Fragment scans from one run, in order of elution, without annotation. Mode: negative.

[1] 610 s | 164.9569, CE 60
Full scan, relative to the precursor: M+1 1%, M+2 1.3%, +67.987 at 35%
78.9592 : 100.0
96.9697 : 49.7
136.9326 : 1.2

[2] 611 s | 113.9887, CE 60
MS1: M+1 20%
68.9958 : 100.0
69.9992 : 93.7
97.9315 : 1.8
113.9890 : 4.8

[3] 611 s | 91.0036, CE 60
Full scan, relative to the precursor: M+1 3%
72.7622 : 100.0
78.1389 : 93.5

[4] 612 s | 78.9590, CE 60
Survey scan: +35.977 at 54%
62.9641 : 0.9
78.9592 : 100.0

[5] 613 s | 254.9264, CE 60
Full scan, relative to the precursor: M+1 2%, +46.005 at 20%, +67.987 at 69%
78.9591 : 100.0
112.9858 : 2.0
186.9392 : 28.1

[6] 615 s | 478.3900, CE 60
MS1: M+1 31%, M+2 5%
71.4941 : 76.9
75.5390 : 83.3
79.7885 : 80.3
79.8651 : 83.5
95.6572 : 100.0
110.3572 : 88.6
129.2621 : 88.7
154.8965 : 91.5

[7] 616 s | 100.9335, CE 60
83.9309 : 18.3
100.9337 : 100.0

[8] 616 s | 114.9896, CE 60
68.9958 : 100.0
69.9991 : 3.2
97.9314 : 18.3
99.9259 : 6.2
114.9903 : 2.3

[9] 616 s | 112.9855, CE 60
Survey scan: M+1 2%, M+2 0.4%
68.9958 : 100.0
112.9857 : 2.1

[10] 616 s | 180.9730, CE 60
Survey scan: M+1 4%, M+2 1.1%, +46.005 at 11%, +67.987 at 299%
68.9958 : 100.0
78.9591 : 1.8
84.9908 : 1.4
86.9864 : 20.1
112.9857 : 46.6

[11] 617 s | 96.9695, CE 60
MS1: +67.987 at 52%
78.9591 : 100.0
96.9697 : 9.1

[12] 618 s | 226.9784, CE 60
62.9642 : 5.0
68.9958 : 100.0
70.9989 : 9.5
78.9592 : 89.9
79.9574 : 1.9
86.9938 : 19.2
102.9888 : 50.3
112.9856 : 33.0
114.9887 : 8.2
130.9837 : 66.6
136.9322 : 31.9
158.9789 : 29.6
164.9269 : 14.7
180.9223 : 17.1
187.0770 : 2.2

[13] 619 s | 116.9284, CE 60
99.9259 : 88.1
100.9259 : 2.9
116.9287 : 100.0

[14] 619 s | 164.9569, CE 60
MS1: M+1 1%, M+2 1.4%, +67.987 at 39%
78.9592 : 100.0
96.9697 : 51.8
136.9324 : 1.1

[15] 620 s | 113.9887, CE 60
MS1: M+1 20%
68.9959 : 100.0
69.9992 : 96.6
97.9315 : 2.2
113.9891 : 4.4

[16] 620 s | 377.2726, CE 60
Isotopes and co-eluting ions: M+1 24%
68.9957 : 100.0
95.0584 : 46.3
96.9601 : 64.0
101.0891 : 47.5
104.9538 : 53.6
110.9758 : 82.1
127.9700 : 48.9

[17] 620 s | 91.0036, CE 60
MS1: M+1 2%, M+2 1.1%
53.3319 : 74.0
68.9136 : 70.7
87.8028 : 100.0

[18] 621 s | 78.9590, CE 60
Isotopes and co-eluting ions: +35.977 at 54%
62.9641 : 0.6
78.9591 : 100.0

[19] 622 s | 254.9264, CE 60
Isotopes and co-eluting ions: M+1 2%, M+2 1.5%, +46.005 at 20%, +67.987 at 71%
78.9592 : 100.0
79.9574 : 1.2
112.9860 : 2.4
184.0024 : 1.4
186.9393 : 30.6

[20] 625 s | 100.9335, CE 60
83.9309 : 18.2
98.9319 : 0.5
100.9337 : 100.0

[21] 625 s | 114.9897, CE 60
68.9958 : 100.0
69.9991 : 3.6
84.9389 : 1.1
97.9314 : 16.9
99.9260 : 7.4
114.9899 : 2.6

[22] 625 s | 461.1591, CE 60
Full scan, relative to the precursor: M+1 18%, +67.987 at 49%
79.9575 : 3.9
86.1042 : 1.6
105.0790 : 1.6
133.0659 : 10.5
178.1158 : 2.1
183.0126 : 4.3
184.0196 : 2.8
197.0279 : 87.9
198.0351 : 9.5
202.9847 : 1.8
211.0434 : 4.7
325.1543 : 2.5
325.1845 : 100.0
352.8548 : 2.0

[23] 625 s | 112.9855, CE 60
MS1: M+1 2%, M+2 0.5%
68.9958 : 100.0
112.9857 : 2.6

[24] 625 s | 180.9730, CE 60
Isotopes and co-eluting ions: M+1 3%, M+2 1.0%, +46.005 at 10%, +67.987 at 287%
68.9958 : 100.0
78.9591 : 1.4
84.9909 : 1.5
86.9865 : 21.3
112.9857 : 48.4

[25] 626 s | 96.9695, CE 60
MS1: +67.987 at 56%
78.9591 : 100.0
96.9697 : 9.4

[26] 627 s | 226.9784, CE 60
62.9643 : 3.2
68.9958 : 92.6
70.9988 : 9.4
78.9592 : 100.0
86.9939 : 19.9
102.9889 : 49.6
112.9858 : 29.2
114.9889 : 7.1
117.0044 : 2.2
130.9837 : 75.7
136.9322 : 34.7
149.8420 : 2.1
158.9788 : 36.0
164.9272 : 18.7
180.9225 : 13.8
222.2730 : 2.2

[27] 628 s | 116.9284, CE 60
99.9259 : 86.7
100.9261 : 3.1
116.9287 : 100.0

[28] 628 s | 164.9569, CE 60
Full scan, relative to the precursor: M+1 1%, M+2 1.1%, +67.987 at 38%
78.9592 : 100.0
96.9697 : 49.0
136.9326 : 1.0

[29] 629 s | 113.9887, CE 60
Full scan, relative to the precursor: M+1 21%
68.9959 : 100.0
69.9992 : 97.4
97.9316 : 2.0
113.9891 : 4.5

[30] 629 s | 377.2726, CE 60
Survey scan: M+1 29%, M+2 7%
56.0735 : 4.4
68.9958 : 16.2
79.9576 : 34.1
96.9602 : 100.0
104.9538 : 6.9
110.9757 : 14.2
112.9856 : 9.0
145.0634 : 5.4
251.2935 : 6.2
309.1746 : 42.2
356.1530 : 6.6

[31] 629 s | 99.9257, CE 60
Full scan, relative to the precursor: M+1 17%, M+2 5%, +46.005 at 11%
56.7670 : 1.7
72.1841 : 1.9
78.5404 : 2.0
81.5448 : 1.9
85.7228 : 1.7
97.6607 : 2.0
99.9259 : 100.0

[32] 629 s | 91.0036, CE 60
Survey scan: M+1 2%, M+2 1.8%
52.7221 : 85.7
58.9754 : 91.4
76.9000 : 100.0

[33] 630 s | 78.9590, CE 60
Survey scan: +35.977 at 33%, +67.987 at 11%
62.9642 : 1.1
78.9591 : 100.0

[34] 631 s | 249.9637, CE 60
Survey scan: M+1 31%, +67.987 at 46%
58.9914 : 8.6
60.9872 : 26.0
61.9885 : 4.8
68.9958 : 100.0
69.9992 : 38.6
93.9154 : 2.9
109.8531 : 3.1
112.9857 : 49.8
113.1495 : 3.3
113.9891 : 52.8
154.9738 : 24.8
155.9776 : 23.2
215.0997 : 3.5
240.1902 : 3.5

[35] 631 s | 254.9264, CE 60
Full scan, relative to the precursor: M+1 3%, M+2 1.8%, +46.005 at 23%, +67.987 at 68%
78.9592 : 100.0
79.9575 : 1.1
112.9859 : 2.4
186.9391 : 30.7

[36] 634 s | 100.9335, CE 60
83.9310 : 19.3
98.9320 : 0.5
100.9337 : 100.0

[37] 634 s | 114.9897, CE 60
68.9958 : 100.0
69.9992 : 3.0
97.9314 : 14.1
99.9258 : 5.8
114.9903 : 1.9

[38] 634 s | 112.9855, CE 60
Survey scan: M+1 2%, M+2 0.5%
68.9958 : 100.0
112.9857 : 2.5

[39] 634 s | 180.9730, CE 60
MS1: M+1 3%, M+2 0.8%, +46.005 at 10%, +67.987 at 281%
68.9958 : 100.0
78.9592 : 1.4
84.9908 : 1.5
86.9865 : 20.7
112.9857 : 49.5

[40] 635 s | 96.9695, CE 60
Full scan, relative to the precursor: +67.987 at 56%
78.9591 : 100.0
96.9697 : 9.0

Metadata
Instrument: Thermo Q Exactive Orbitrap
Study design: Holm oak seedlings from two populations were either kept well watered and uninoculated or exposed to combined stress (Phytophthora cinnamomi inoculation plus withheld water). Leaf metabolomes were compared on day 12 to find pathways tied to pathogen and drought response.
Run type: standard
Method: negative mode
Material: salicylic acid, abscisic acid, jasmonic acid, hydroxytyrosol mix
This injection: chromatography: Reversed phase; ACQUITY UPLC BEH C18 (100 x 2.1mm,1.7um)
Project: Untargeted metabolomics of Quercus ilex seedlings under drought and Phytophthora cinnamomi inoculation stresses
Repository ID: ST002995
